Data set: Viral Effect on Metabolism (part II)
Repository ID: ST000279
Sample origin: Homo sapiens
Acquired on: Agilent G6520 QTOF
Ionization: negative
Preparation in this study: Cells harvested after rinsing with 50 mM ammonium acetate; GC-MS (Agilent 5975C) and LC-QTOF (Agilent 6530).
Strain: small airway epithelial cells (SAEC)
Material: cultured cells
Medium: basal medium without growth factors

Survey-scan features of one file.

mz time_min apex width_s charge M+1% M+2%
294.071 14.72 1.2e3 18 - - -
155.082 14.74 3.4e3 15 - - -
1018.137 14.74 3.1e3 13 1 41 45
141.066 14.74 2.6e3 15 - - -
1040.059 14.74 2.4e3 13 - - -
197.056 14.75 3.4e3 19 - - -
242.078 14.75 2.7e3 16 - - -
146.047 14.75 2.5e3 17 - - -
310.070 14.75 2.4e3 7 - - -
262.085 14.75 2.3e3 18 - - -
216.099 14.75 1.4e3 11 - - -
304.061 14.75 1.3e3 5 - - -
712.054 14.75 1.2e3 17 - - -
727.025 14.77 1.5e3 15 1 49 40
231.041 14.77 1.2e3 12 - - -
733.033 14.79 1.6e3 20 - - -
152.534 14.79 1.2e3 18 - - -
352.038 14.79 1.1e3 39 - - -
143.106 14.80 2.1e3 41 - - -
61.989 14.90 2.0e3 34 - - -
488.963 14.92 1.8e3 34 - - -
174.955 14.92 1.8e3 11 - - -
261.127 14.94 1.4e3 20 - - -
271.022 14.94 1.4e3 9 - - -
195.035 14.94 1.3e3 49 - - -
514.299 14.95 2.7e3 36 - - -
262.078 14.95 1.7e3 21 - - -
463.282 14.95 1.7e3 16 - - -
635.358 14.95 1.7e3 36 - - -
255.024 14.95 1.4e3 9 - - -
265.148 14.95 1.3e3 106 - - -
460.301 14.95 1.2e3 11 - - -
388.131 14.95 1.2e3 18 - - -
156.946 14.95 1.1e3 17 - - -
529.284 14.95 1.1e3 27 - - -
271.025 14.97 1.5e3 8 - - -
517.284 14.97 1.4e3 8 - - -
490.282 14.97 1.3e3 11 - - -
230.994 14.97 1.2e3 8 - - -
236.861 14.97 1.2e3 11 - - -
173.034 14.99 3.6e3 10 - - -
347.078 14.99 3.3e3 7 - - -
379.093 14.99 2.2e3 33 - - -
513.284 14.99 1.6e3 11 - - -
503.277 14.99 1.4e3 14 - - -
663.350 14.99 1.4e3 17 - - -
605.997 14.99 1.1e3 37 - - -
346.077 15.00 3.7e3 9 - - -
438.964 15.00 2.3e3 40 - - -
330.983 15.00 2.2e3 25 - - -
196.995 15.00 2.2e3 35 - - -
206.073 15.00 2.0e3 12 - - -
470.255 15.00 1.5e3 15 - - -
368.055 15.00 1.3e3 7 - - -
477.323 15.00 1.1e3 15 - - -
461.286 15.02 2.6e3 34 1 44 -
202.064 15.02 2.4e3 5 - - -
488.282 15.02 1.8e3 35 - - -
487.282 15.04 3.3e3 36 - - -
497.277 15.04 1.2e3 13 - - -
136.937 15.05 3.3e3 37 - - -
472.252 15.05 1.5e3 36 - - -
375.177 15.05 1.3e3 17 - - -
516.290 15.05 1.2e3 5 - - -
343.210 15.05 1.1e3 13 - - -
275.107 15.07 1.8e3 35 - - -
448.268 15.07 1.6e3 39 - - -
365.111 15.07 1.3e3 25 - - -
115.076 15.07 1.3e3 33 - - -
194.939 15.09 1.9e3 34 - - -
513.286 15.09 1.6e3 33 - - -
414.253 15.09 1.5e3 40 - - -
318.260 15.09 1.5e3 27 - - -
325.020 15.10 2.4e3 28 - - -
499.280 15.10 1.1e3 15 - - -
565.316 15.10 1.1e3 27 - - -
232.924 15.12 2.9e3 35 - - -
515.292 15.12 2.4e3 20 - - -
253.069 15.12 1.7e3 7 - - -
315.187 15.12 1.5e3 8 - - -
471.261 15.12 1.5e3 25 - - -
474.276 15.12 1.4e3 14 - - -
444.250 15.12 1.2e3 9 - - -
489.280 15.14 3.1e3 36 - - -
271.021 15.14 1.6e3 7 - - -
419.257 15.14 1.2e3 7 - - -
406.246 15.14 1.1e3 41 - - -
173.958 15.15 2.4e3 36 - - -
533.254 15.15 1.4e3 22 - - -
460.306 15.15 1.3e3 19 - - -
462.281 15.15 1.3e3 5 - - -
236.863 15.15 1.2e3 13 - - -
134.973 15.15 1.2e3 22 - - -
444.244 15.15 1.1e3 35 - - -
337.232 15.15 1.1e3 16 - - -
192.904 15.15 1.1e3 33 - - -
463.283 15.17 2.0e3 12 - - -
260.107 15.17 1.6e3 9 - - -
503.280 15.17 1.3e3 5 - - -
338.085 15.19 3.3e3 10 - - -
280.984 15.19 2.0e3 33 - - -
291.101 15.19 1.8e3 37 - - -
132.997 15.19 1.8e3 114 - - -
470.253 15.19 1.6e3 21 - - -
517.284 15.19 1.5e3 25 - - -
262.075 15.19 1.5e3 23 - - -
359.194 15.19 1.1e3 21 - - -
516.294 15.19 1.1e3 8 - - -
388.970 15.20 2.4e3 22 - - -
515.290 15.20 1.8e3 15 - - -
339.031 15.20 1.6e3 38 - - -
334.144 15.20 1.4e3 34 - - -
473.282 15.22 2.9e3 34 - - -
1040.038 15.22 2.7e3 31 - - -
230.995 15.22 1.6e3 10 - - -
156.947 15.22 1.4e3 10 - - -
530.301 15.22 1.1e3 25 - - -
253.217 15.24 1.2e3 84 - - -
241.216 15.24 1.2e3 26 - - -
445.277 15.24 1.2e3 31 - - -
260.882 15.24 1.2e3 23 - - -
391.249 15.25 1.9e3 33 - - -
245.111 15.25 1.7e3 13 - - -
351.091 15.25 1.6e3 15 - - -
261.125 15.25 1.4e3 7 - - -
592.329 15.25 1.2e3 36 - - -
338.971 15.25 1.1e3 15 - - -
188.939 15.27 2.6e3 34 - - -
365.234 15.27 1.7e3 39 - - -
637.343 15.27 1.3e3 35 1 41 -
276.222 15.27 1.2e3 38 - - -
274.059 15.29 1.8e3 9 - - -
220.066 15.29 1.8e3 36 - - -
271.080 15.29 1.3e3 32 - - -
474.273 15.29 1.2e3 9 - - -
624.404 15.29 1.2e3 60 - - -
176.980 15.29 1.1e3 27 - - -
540.311 15.29 1.1e3 36 - - -
351.016 15.30 2.6e3 6 - - -
258.921 15.30 1.6e3 112 - - -
330.039 15.30 1.6e3 11 - - -
418.253 15.30 1.5e3 33 - - -
255.025 15.30 1.3e3 22 - - -
217.095 15.30 1.3e3 15 - - -
663.356 15.30 1.2e3 16 - - -
388.131 15.30 1.1e3 13 - - -
446.254 15.30 1.1e3 5 - - -
351.012 15.32 2.7e3 10 - - -
263.106 15.32 1.6e3 18 - - -
471.265 15.32 1.4e3 22 - - -
203.068 15.34 1.4e3 14 - - -
155.947 15.34 1.4e3 37 - - -
366.986 15.35 1.9e3 11 - - -
253.072 15.35 1.5e3 53 - - -
313.053 15.37 2.1e3 10 1 32 -
423.275 15.37 1.4e3 32 - - -
462.276 15.37 1.1e3 9 - - -
174.957 15.39 1.8e3 103 - - -
144.067 15.40 2.8e3 5 - - -
170.046 15.40 1.6e3 6 - - -
131.000 15.49 3.6e3 5 - - -
60.995 15.49 1.4e3 22 - - -
156.960 15.49 1.2e3 6 - - -
285.048 15.52 3.7e3 7 - - -
635.123 15.52 2.3e3 9 - - -
461.289 15.52 2.1e3 20 - - -
463.292 15.52 2.0e3 7 - - -
391.249 15.52 1.7e3 28 - - -
196.998 15.52 1.6e3 9 - - -
417.270 15.52 1.4e3 44 - - -
572.146 15.52 1.2e3 6 - - -
209.072 15.54 1.8e3 10 - - -
609.358 15.54 1.4e3 11 - - -
624.406 15.54 1.4e3 67 - - -
148.035 15.54 1.2e3 8 - - -
173.083 15.55 2.1e3 9 - - -
1041.043 15.55 1.8e3 7 - - -
583.352 15.55 1.4e3 8 - - -
1177.244 15.55 1.4e3 10 - - -
281.248 15.55 1.3e3 29 - - -
297.202 15.55 1.1e3 31 - - -
130.993 15.57 2.6e3 10 - - -
651.096 15.57 1.5e3 8 - - -
300.049 15.59 1.3e3 8 - - -
117.016 15.60 2.2e3 7 - - -
176.982 15.60 1.2e3 51 - - -
154.993 15.62 3.6e3 9 - - -
236.989 15.62 2.3e3 11 - - -
136.984 15.62 1.3e3 14 - - -
236.862 15.62 1.2e3 18 - - -
404.231 15.62 1.2e3 22 - - -
156.946 15.62 1.1e3 8 - - -
192.068 15.62 1.1e3 4 - - -
152.046 15.64 3.7e3 10 - - -
170.971 15.64 2.0e3 9 - - -
263.037 15.64 1.9e3 93 - - -
432.266 15.64 1.8e3 214 - - -
180.992 15.64 1.4e3 66 - - -
155.946 15.64 1.2e3 10 - - -
271.083 15.64 1.2e3 6 - - -
